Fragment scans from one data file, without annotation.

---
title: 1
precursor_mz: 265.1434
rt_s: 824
ions:
- [265.1440, 100]
- [247.1338, 25]
- [201.1285, 18]
- [123.0801, 14]
- [219.1396, 13]
- [145.1026, 13]
- [191.1054, 12]
- [173.0993, 10]
- [203.1426, 6]
- [229.1228, 6]
- [163.1102, 5]
- [248.1367, 5]
- [149.0974, 4]
- [174.1019, 4]
- [174.0866, 4]
- [202.1299, 4]
- [202.0998, 4]
- [192.1095, 3]
